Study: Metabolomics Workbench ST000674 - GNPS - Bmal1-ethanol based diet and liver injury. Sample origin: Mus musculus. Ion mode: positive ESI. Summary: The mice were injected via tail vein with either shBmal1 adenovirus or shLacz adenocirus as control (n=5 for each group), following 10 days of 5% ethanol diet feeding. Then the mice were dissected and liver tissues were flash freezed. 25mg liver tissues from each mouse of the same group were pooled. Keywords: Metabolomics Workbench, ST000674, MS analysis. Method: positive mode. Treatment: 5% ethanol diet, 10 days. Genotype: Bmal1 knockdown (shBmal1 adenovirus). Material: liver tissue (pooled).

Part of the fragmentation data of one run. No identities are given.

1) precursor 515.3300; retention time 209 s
m_z=515.3322, relInt=100
m_z=498.2838, relInt=2
m_z=471.3480, relInt=34
m_z=455.3263, relInt=2
m_z=453.3394, relInt=12
m_z=453.3137, relInt=2
m_z=411.3168, relInt=4
m_z=59.0687, relInt=5

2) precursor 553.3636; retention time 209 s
m_z=553.3685, relInt=100
m_z=535.4013, relInt=6
m_z=535.3724, relInt=6
m_z=535.3392, relInt=1
m_z=476.3197, relInt=2
m_z=423.3181, relInt=1
m_z=370.3471, relInt=2
m_z=185.0794, relInt=8
m_z=184.0733, relInt=18
m_z=104.1085, relInt=2

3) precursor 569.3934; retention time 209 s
m_z=551.4186, relInt=5
m_z=551.3852, relInt=56
m_z=551.3063, relInt=12
m_z=509.4006, relInt=7
m_z=439.3352, relInt=100
m_z=362.3067, relInt=20
m_z=184.0749, relInt=7
m_z=149.0724, relInt=6
m_z=119.0895, relInt=6

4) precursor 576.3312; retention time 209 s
m_z=576.3326, relInt=97
m_z=531.2734, relInt=100
m_z=517.3271, relInt=5
m_z=516.3239, relInt=4
m_z=401.3239, relInt=7
m_z=397.1983, relInt=12
m_z=263.1191, relInt=5
m_z=243.1089, relInt=5
m_z=133.0628, relInt=8
m_z=119.0873, relInt=22

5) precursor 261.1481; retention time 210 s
m_z=261.1448, relInt=92
m_z=201.0673, relInt=18
m_z=160.0381, relInt=52
m_z=159.0338, relInt=100
m_z=158.9979, relInt=52
m_z=141.0019, relInt=15
m_z=99.9809, relInt=44
m_z=98.9796, relInt=57
m_z=98.9752, relInt=61
m_z=83.0011, relInt=17

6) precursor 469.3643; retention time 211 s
m_z=469.3658, relInt=100
m_z=452.3740, relInt=2
m_z=452.3483, relInt=4
m_z=410.3426, relInt=1
m_z=410.3234, relInt=1
m_z=409.2562, relInt=3
m_z=349.2404, relInt=14
m_z=284.1913, relInt=2
m_z=284.1709, relInt=4
m_z=283.1766, relInt=5

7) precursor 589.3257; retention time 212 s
m_z=589.3339, relInt=100
m_z=544.1423, relInt=5
m_z=199.0948, relInt=6
m_z=59.0653, relInt=29

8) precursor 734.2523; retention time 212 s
m_z=734.2514, relInt=7
m_z=674.2278, relInt=19
m_z=638.1535, relInt=21
m_z=616.1742, relInt=100

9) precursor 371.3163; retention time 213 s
m_z=354.3072, relInt=8
m_z=182.0904, relInt=11
m_z=129.0543, relInt=5
m_z=123.0835, relInt=14
m_z=111.0455, relInt=9
m_z=88.1155, relInt=12
m_z=59.0619, relInt=100

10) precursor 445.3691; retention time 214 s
m_z=445.3664, relInt=100
m_z=428.3665, relInt=8
m_z=427.3602, relInt=100
m_z=385.3337, relInt=7
m_z=371.3028, relInt=7
m_z=345.2730, relInt=7
m_z=203.1050, relInt=11
m_z=175.1064, relInt=8
m_z=165.0926, relInt=57
m_z=163.1188, relInt=6

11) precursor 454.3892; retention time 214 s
m_z=454.3889, relInt=25
m_z=413.2653, relInt=100
m_z=313.2734, relInt=7

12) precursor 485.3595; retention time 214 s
m_z=485.3621, relInt=100
m_z=468.3337, relInt=7
m_z=467.3538, relInt=7
m_z=426.1056, relInt=3
m_z=425.2753, relInt=13
m_z=321.2071, relInt=2
m_z=219.0597, relInt=2
m_z=151.0826, relInt=2
m_z=89.1133, relInt=2
m_z=88.1153, relInt=7
